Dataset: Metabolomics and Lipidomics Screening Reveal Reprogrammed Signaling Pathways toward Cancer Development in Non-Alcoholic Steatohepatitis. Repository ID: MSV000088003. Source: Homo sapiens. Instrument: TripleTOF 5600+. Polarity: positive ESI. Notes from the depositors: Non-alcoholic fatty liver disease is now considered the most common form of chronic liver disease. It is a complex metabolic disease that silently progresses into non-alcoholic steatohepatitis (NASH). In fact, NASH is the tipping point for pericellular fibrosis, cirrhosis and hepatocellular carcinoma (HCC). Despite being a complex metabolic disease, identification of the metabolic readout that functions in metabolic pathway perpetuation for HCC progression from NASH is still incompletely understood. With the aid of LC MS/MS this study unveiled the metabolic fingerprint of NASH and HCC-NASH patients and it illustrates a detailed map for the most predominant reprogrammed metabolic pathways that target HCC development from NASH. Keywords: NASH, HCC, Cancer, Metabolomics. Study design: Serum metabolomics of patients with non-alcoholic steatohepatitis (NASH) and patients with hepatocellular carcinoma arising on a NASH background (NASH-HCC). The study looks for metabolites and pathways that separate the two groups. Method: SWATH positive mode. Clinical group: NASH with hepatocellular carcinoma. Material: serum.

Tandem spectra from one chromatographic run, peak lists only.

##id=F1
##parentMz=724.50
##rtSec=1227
133.0864|8
157.1232|8
184.0749|88
185.0762|7
307.2640|18
309.2808|9
425.2173|12
441.1873|7
682.4635|11
697.5057|8
703.4851|9
703.5817|100
704.5801|52
705.5806|13
706.5522|8
707.4698|6
709.4591|7
711.4871|40
712.4896|10
713.4988|18
714.5382|83
715.5422|54
715.9754|10
716.5366|11
717.5497|7
719.4887|7
720.4663|7
722.5211|6
//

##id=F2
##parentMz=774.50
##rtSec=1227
133.0856|19
184.0728|100
284.3317|20
298.3492|20
307.2611|55
309.2753|18
425.2119|29
441.1883|32
751.5959|16
752.5125|32
754.5092|27
756.5561|88
757.5568|47
758.2225|28
758.5529|41
759.5018|80
759.9965|48
760.2149|22
760.5009|49
760.5896|17
761.0021|17
761.5005|24
761.5986|18
767.5175|31
768.5083|17
769.5131|35
770.4900|27
772.5449|25
//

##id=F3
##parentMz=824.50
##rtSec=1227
184.0721|10
307.2587|3
309.2767|2
403.2312|7
425.2126|26
426.2163|7
441.1873|100
442.1908|31
443.1873|14
444.1910|3
795.0090|2
803.5176|7
804.0285|4
804.5345|8
805.0391|3
805.5237|4
806.5717|32
807.5702|22
808.5786|7
811.5340|3
812.5363|2
813.9828|2
814.0240|2
814.5240|4
817.0251|2
817.5280|3
819.4993|2
821.5214|3
//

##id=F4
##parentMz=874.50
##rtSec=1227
283.2640|35
309.2798|28
441.1947|39
453.2028|38
463.3351|31
487.3510|48
577.5132|32
603.5316|54
604.5553|34
852.5427|29
854.5473|30
855.5488|68
857.5716|49
858.0821|26
859.5035|25
864.5433|27
865.0228|25
865.5582|39
866.5231|27
867.5167|36
867.5703|26
868.5101|45
869.5251|100
870.0422|40
870.5709|70
871.0779|66
871.5015|28
872.5679|44
//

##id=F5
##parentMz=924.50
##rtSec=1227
309.2739|6
425.2113|6
441.1873|12
489.2303|13
490.2393|7
503.3090|11
505.3381|6
506.2506|7
511.2122|9
527.1851|100
528.1861|42
529.1848|13
627.5351|12
628.5392|7
752.3287|8
901.5830|6
902.0956|6
903.5272|8
904.6628|8
906.5807|7
913.5145|10
914.0129|12
914.5231|8
914.5905|8
915.3927|6
915.5892|8
921.9977|11
922.2590|6
//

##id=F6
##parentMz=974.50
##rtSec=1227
369.1689|16
441.1918|23
489.2338|100
490.2339|30
503.3055|16
506.2518|77
507.2670|32
527.1907|13
535.2111|13
950.6156|15
953.5822|21
954.6285|21
956.5787|23
957.5532|33
958.0460|34
958.5347|38
958.6260|38
959.1381|23
959.6452|19
962.9559|20
965.5652|21
966.5543|15
966.6620|20
967.6786|22
968.0802|15
968.6254|18
969.9908|16
970.5984|15
//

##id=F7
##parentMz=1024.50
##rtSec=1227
309.2782|8
524.3021|8
527.1779|100
528.1852|32
550.6366|10
1001.1115|11
1001.5766|27
1002.0727|19
1002.5787|17
1003.6373|16
1004.1790|21
1004.6209|11
1006.6295|11
1007.7597|11
1009.3198|10
1010.5913|18
1010.7374|13
1011.5627|16
1011.6824|23
1012.6546|10
1013.1151|15
1013.5562|14
1014.6044|13
1015.4174|24
1016.4112|9
1018.6353|14
1019.6570|16
1022.6031|10
//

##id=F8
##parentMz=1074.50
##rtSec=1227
741.5134|50
1051.5642|51
1052.6744|71
1053.6316|46
1053.7419|50
1054.2211|78
1054.6555|35
1054.7240|41
1055.1088|30
1055.7527|32
1057.1689|37
1058.3978|32
1059.5457|44
1060.7515|35
1060.8894|32
1061.6155|79
1062.6069|49
1063.6603|46
1064.5126|37
1065.4727|56
1066.6123|69
1066.7207|46
1067.6002|100
1068.1086|51
1068.6370|51
1069.7285|42
1070.6626|86
1071.6122|39
//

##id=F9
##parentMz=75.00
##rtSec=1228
50.0122|2
51.0211|5
53.0011|21
53.0370|8
54.0031|3
55.0517|2
56.0548|2
58.0274|2
58.0632|3
58.8679|2
59.0489|100
60.0474|10
60.0791|4
61.0297|11
61.0516|3
63.0203|3
65.0385|5
67.9914|1
68.9906|2
69.0422|20
70.0653|4
72.0428|3
72.0813|4
73.0624|1
73.0836|1
//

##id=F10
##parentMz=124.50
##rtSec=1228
58.0647|40
59.0479|71
59.0721|17
65.0367|39
67.0544|9
72.0785|28
73.0632|35
77.0378|15
79.0532|15
80.0470|15
89.0584|10
91.0526|18
92.0518|9
93.0560|11
103.0537|12
107.0701|19
108.0776|18
109.0086|14
114.0895|13
115.0525|9
116.0673|16
117.0584|10
117.0961|10
118.0859|100
119.0854|17
121.0267|25
121.0888|15
122.0921|25
//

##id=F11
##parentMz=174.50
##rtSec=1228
55.0537|9
57.0689|11
67.0526|10
73.0633|21
81.0690|8
91.0539|10
93.0679|12
102.0905|11
105.0696|9
112.8952|10
115.0536|12
117.0588|9
119.0850|10
121.0280|8
121.0700|9
135.0456|22
135.0988|25
149.0234|48
150.0255|16
152.1393|8
158.0973|18
158.1543|100
159.1538|12
162.1113|12
163.0368|16
165.0863|10
167.1084|12
170.0984|9
//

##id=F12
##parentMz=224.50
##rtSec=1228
55.0539|13
67.0539|14
73.0661|18
77.0381|14
79.0536|14
81.0708|15
91.0541|15
105.0669|14
119.0835|18
121.0272|15
121.1005|15
129.0657|15
133.1011|20
135.1179|13
145.1002|13
147.0787|15
149.0238|100
158.0287|15
159.0661|25
161.0943|13
175.1464|17
177.0530|16
177.1281|16
205.1584|100
207.1700|16
217.1102|26
219.1753|16
220.1753|30
//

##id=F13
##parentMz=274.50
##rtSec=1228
55.0541|3
57.0710|4
67.0545|2
69.0691|4
81.0697|5
83.0856|2
93.0689|2
95.0847|3
97.1018|2
119.0854|2
121.0283|3
121.1007|3
135.1163|3
137.1309|2
149.0230|100
150.0258|9
163.1460|3
205.0847|7
219.2116|8
220.2136|2
237.2189|8
238.2277|2
245.2270|3
251.1966|2
256.2984|5
263.2358|4
269.2466|7
270.2765|6
//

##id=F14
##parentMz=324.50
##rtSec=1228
69.0690|24
81.0684|24
83.0844|24
95.0845|26
97.1005|23
121.0997|34
129.0160|63
133.1014|26
135.1142|25
139.0000|40
147.0777|36
149.1293|29
157.0124|36
185.0811|48
199.1625|23
219.2099|35
237.2219|35
245.2251|31
263.2356|62
269.2469|100
281.2479|48
301.2888|37
304.2986|56
309.2314|58
317.2546|23
319.2976|62
320.2966|29
321.2390|58
//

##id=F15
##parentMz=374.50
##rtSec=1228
105.0677|21
109.0982|14
129.0156|50
133.0933|16
149.0225|71
185.0790|100
195.1192|28
259.1540|38
291.2245|16
315.2627|14
333.2769|22
336.3193|18
339.2745|21
341.2639|29
343.2601|15
347.2881|17
351.2946|21
355.0682|24
357.2748|42
360.3594|19
361.2775|16
363.2967|21
364.2633|15
365.2790|23
368.3107|15
369.1691|17
371.2531|20
372.2343|17
//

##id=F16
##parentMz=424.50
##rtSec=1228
111.0058|10
129.0164|67
130.0206|7
139.0008|48
140.0036|4
157.0117|51
158.0158|7
185.0793|100
186.0831|15
213.0749|26
214.0777|5
217.0335|31
257.0699|6
259.1526|49
260.1571|12
269.1368|12
273.0956|29
274.1010|7
287.1476|5
329.1575|40
330.1630|13
361.2207|26
362.2215|8
365.1909|7
403.2314|26
404.2338|9
413.3384|6
415.2357|10
//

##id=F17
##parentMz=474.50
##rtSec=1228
105.0681|100
119.0474|21
249.1116|21
277.2122|17
279.2301|19
281.2453|20
369.1666|27
387.3222|15
401.3374|22
405.3331|18
411.3243|33
415.3546|34
429.3384|69
430.3383|24
431.3498|27
433.3576|34
445.1152|22
445.3239|15
447.3477|72
448.3469|26
449.3587|27
451.3602|24
461.3247|20
463.3384|22
465.3578|62
466.3584|33
467.3717|25
468.3784|17
//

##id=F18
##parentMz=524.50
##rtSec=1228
105.0687|42
119.0483|12
184.0716|13
223.1681|9
249.1104|35
281.0485|17
369.1666|28
483.3764|9
489.2238|100
490.2296|46
491.2326|10
495.3818|13
501.2923|9
501.3900|36
502.3927|18
503.3121|63
504.3124|28
505.3224|31
506.3358|11
507.3530|32
508.3655|18
509.3760|10
510.3853|12
512.4156|18
513.3513|10
517.3878|12
519.3051|10
521.3203|10
//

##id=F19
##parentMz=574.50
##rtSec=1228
133.0849|20
279.2326|22
309.2752|18
517.3839|24
521.4171|16
533.3991|17
535.3998|14
539.4133|31
550.6260|100
551.3707|15
551.6324|50
552.3855|20
553.4116|28
556.4384|72
557.3582|70
557.4404|20
558.3701|29
559.3563|31
559.4658|39
560.3751|18
560.4714|16
561.2910|17
561.4152|18
561.4830|28
567.3118|16
570.4506|24
571.3287|33
572.3411|17
//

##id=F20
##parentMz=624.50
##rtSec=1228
133.0872|40
177.1131|20
184.0752|25
221.0852|20
283.2642|23
309.2812|62
355.0715|66
356.0769|21
600.4825|40
601.4111|23
601.4791|23
603.5005|23
607.4066|22
609.4637|33
610.1871|100
611.1849|65
611.3039|24
612.1861|48
613.1975|20
614.4804|20
615.4443|61
616.1774|36
616.4377|25
617.1808|24
617.4611|33
619.4800|27
621.3965|73
622.3976|26
//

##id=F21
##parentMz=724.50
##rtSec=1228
133.0846|8
157.1224|7
184.0725|75
185.0748|7
307.2606|15
309.2770|9
425.2126|14
441.1887|12
652.4160|6
697.5093|8
703.5716|94
704.4180|7
704.5782|43
705.5695|16
706.5470|7
707.4560|6
708.4911|6
711.4816|26
712.4900|7
713.4911|14
714.5326|100
715.5377|51
715.9713|10
716.5289|16
717.5510|9
718.4850|7
719.4884|8
720.5065|6
//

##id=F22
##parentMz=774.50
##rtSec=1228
133.0849|23
184.0710|100
284.3315|19
307.2592|56
309.2763|19
425.2117|24
441.1949|17
750.9844|24
751.4760|23
752.4894|22
753.4594|18
754.5248|21
755.5473|27
756.5468|82
757.5423|44
758.2162|29
758.5601|34
759.4915|51
760.0024|54
760.4984|41
760.5729|23
761.0009|20
766.5345|20
767.4901|17
767.5430|20
770.5036|23
772.5226|22
772.9952|25
//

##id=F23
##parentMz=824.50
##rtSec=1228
184.0716|10
307.2617|4
329.1563|2
403.2346|10
404.2344|3
425.2136|27
426.2144|9
441.1874|100
442.1901|33
443.1874|16
803.5165|8
804.0280|6
804.5339|8
805.0219|3
805.5384|2
806.5708|32
807.5698|20
808.5782|7
809.5438|3
811.5154|2
812.5058|3
813.5408|3
814.0298|3
815.5121|2
818.5184|2
820.5203|3
821.5043|3
822.5623|2
//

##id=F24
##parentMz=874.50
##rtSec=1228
309.2834|41
441.1927|30
453.2009|47
487.3533|56
577.5272|56
603.5304|33
627.5310|31
741.5259|41
855.5565|100
856.5320|81
857.5750|39
858.0815|45
858.5495|54
859.0250|33
859.5255|40
860.0170|31
861.5174|49
862.5701|60
864.5824|53
866.5386|41
867.5272|41
868.5026|56
868.9863|39
869.5629|45
870.0837|31
870.5724|47
871.0785|48
871.5706|44
//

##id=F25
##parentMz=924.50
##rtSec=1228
441.1890|10
489.2273|25
490.2329|8
503.3136|8
506.2544|11
507.2543|4
527.1860|100
527.3009|8
528.1846|35
529.1857|18
627.5364|7
628.5397|5
900.5858|5
901.0074|6
901.5754|6
902.5364|5
903.5768|6
904.5522|5
904.6731|5
905.5013|4
906.5751|5
910.5526|4
912.5488|5
913.5226|6
914.0213|12
914.5388|5
915.0872|7
915.6080|7
//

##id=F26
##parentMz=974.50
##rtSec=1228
441.1921|23
489.2300|100
490.2325|43
506.2545|82
527.1837|23
593.3695|21
933.5176|24
951.6193|22
953.5901|35
956.5312|22
957.5488|67
958.0515|44
958.5698|23
958.6068|43
959.1214|41
959.5494|27
959.6043|38
960.1468|24
965.5405|30
967.0299|26
968.0643|21
968.6677|43
969.0960|38
969.5932|30
970.1016|24
970.5944|20
971.5220|20
972.1238|37
//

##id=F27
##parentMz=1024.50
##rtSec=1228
527.1818|100
528.1855|42
529.1866|12
557.2833|8
741.5501|10
1000.6854|11
1001.6049|21
1002.0708|20
1002.1425|13
1002.5609|18
1002.6530|9
1003.1517|11
1003.5645|12
1005.6550|15
1005.7155|9
1009.5527|10
1013.1448|8
1013.6288|13
1014.6181|11
1015.4235|8
1016.4181|9
1016.6867|10
1017.4010|12
1017.5505|10
1017.6637|10
1018.6523|12
1020.5900|12
1022.6156|8
//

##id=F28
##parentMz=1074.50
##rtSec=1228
741.5359|52
1051.2428|36
1051.6526|40
1052.6672|32
1052.9912|36
1053.7809|46
1055.5312|42
1055.8495|32
1056.6665|32
1057.1510|42
1057.6282|60
1058.6565|32
1060.2911|48
1062.8038|56
1063.4438|32
1063.6304|100
1064.7015|40
1065.6082|48
1067.5922|42
1068.1234|32
1068.3695|38
1068.5574|40
1068.6097|44
1068.7042|40
1069.1021|50
1069.2004|30
1071.5885|30
1072.6206|50
//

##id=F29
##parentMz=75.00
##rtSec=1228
50.0147|1
51.0249|2
53.0018|12
53.0391|5
54.0002|2
55.0532|3
56.0502|3
57.0339|2
58.0332|4
59.0489|100
60.0459|11
60.0799|5
61.0288|7
65.0403|4
68.9967|6
69.0427|13
70.0654|6
71.0468|2
72.0466|1
72.0812|4
//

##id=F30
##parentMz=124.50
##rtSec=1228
55.0565|11
58.0657|82
59.0498|58
59.0733|28
65.0383|52
72.0821|17
73.0646|37
74.0674|9
77.0389|18
79.0559|11
80.0477|11
91.0558|17
92.0472|11
93.0360|10
93.0573|13
96.0776|9
103.0570|11
107.0588|29
108.0782|15
109.0872|9
118.0859|100
119.0888|13
120.0441|17
120.0806|18
121.0300|44
121.0923|14
122.0324|13
122.0984|33
//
